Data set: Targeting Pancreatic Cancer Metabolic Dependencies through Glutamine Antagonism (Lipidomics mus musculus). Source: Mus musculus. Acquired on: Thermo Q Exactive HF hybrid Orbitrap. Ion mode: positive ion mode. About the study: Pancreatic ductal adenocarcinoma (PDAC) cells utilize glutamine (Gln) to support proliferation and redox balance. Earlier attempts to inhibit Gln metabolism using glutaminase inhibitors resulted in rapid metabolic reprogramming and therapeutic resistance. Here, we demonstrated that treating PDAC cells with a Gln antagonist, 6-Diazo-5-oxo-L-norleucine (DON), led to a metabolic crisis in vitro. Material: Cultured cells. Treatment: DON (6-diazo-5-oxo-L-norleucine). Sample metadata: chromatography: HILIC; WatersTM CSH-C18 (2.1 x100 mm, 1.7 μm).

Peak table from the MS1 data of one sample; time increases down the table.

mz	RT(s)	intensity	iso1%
356.0687	838	3.0e4	-
528.4981	838	2.6e4	-
418.3098	838	2.4e4	-
505.3994	839	1.2e5	-
862.6307	839	8.0e4	-
469.3282	839	5.8e4	-
477.3681	839	5.8e4	-
928.5311	839	4.7e4	-
951.5177	839	4.5e4	-
393.2901	839	2.7e4	-
482.4044	839	2.3e4	-
383.2633	839	2.2e4	-
457.4609	839	2.2e4	-
842.6234	841	9.9e4	52
798.5605	841	5.8e4	-
772.5236	841	5.7e4	60
420.2781	841	3.4e4	-
378.2479	841	2.4e4	-
383.3150	841	1.9e4	-
423.2636	843	1.5e5	-
780.5875	843	1.3e5	43
840.5863	843	3.9e4	-
725.5282	843	3.7e4	-
626.2153	843	2.8e4	-
587.4639	844	1.3e5	-
748.5245	844	7.7e4	-
471.4232	844	1.9e4	-
927.6014	844	1.6e4	-
353.2657	845	2.6e4	-
431.1782	845	2.3e4	-
756.5531	845	1.7e4	-
686.5553	845	1.4e4	-
762.5015	846	1.7e5	45
688.5271	846	1.7e5	49
847.4783	846	6.5e4	-
734.6247	846	6.3e4	-
577.5184	846	5.1e4	-
441.2970	846	3.7e4	-
910.6368	846	3.2e4	50
762.5403	846	2.5e4	-
520.4355	846	2.2e4	-
846.6573	848	6.2e4	71
614.4082	848	6.0e4	-
760.5249	848	5.9e4	64
774.5407	848	5.6e4	-
809.6523	848	4.1e4	-
815.6249	848	3.1e4	-
612.1638	848	2.0e4	-
479.4431	848	1.9e4	-
916.5977	848	1.7e4	-
361.2344	848	1.7e4	-
430.4331	848	1.4e4	-
664.5720	848	1.4e4	-
414.2306	848	1.3e4	-
798.6000	849	1.0e5	-
470.4198	849	5.4e4	-
824.6157	849	4.1e4	-
782.5086	849	3.2e4	-
873.4945	851	9.7e4	49
603.5343	851	7.8e4	-
851.5126	851	4.2e4	-
658.5403	851	1.9e4	-
546.3995	851	1.5e4	-
759.6370	851	1.3e4	-
448.3497	852	8.8e4	-
842.6024	852	6.8e4	-
602.5174	852	5.8e4	-
511.4718	852	2.8e4	40
825.5332	852	2.5e4	-
800.5562	852	2.2e4	-
553.3686	852	1.9e4	-
439.2027	852	1.8e4	-
574.4855	852	1.6e4	-
748.5845	853	1.4e5	-
918.7091	853	7.6e4	76
877.5653	853	6.4e4	37
794.5856	853	5.5e4	45
708.5113	853	3.9e4	-
701.4093	853	3.4e4	-
787.5523	853	2.3e4	-
495.2654	853	2.0e4	-
850.5455	853	1.9e4	-
383.1401	853	1.8e4	-
569.3839	853	1.7e4	-
633.5310	853	1.6e4	-
699.2552	853	1.5e4	-
818.6033	855	1.5e5	52
559.5168	855	1.0e5	35
736.5424	855	8.8e4	55
624.6399	855	8.5e4	40
815.5843	855	6.0e4	-
638.6556	855	5.5e4	54
866.5873	855	4.5e4	-
607.3911	855	3.2e4	-
903.5802	855	2.9e4	-
506.4198	855	2.7e4	-
890.6777	855	2.7e4	51
848.5040	855	2.2e4	-
410.2379	855	2.0e4	-
851.5491	856	1.5e5	45
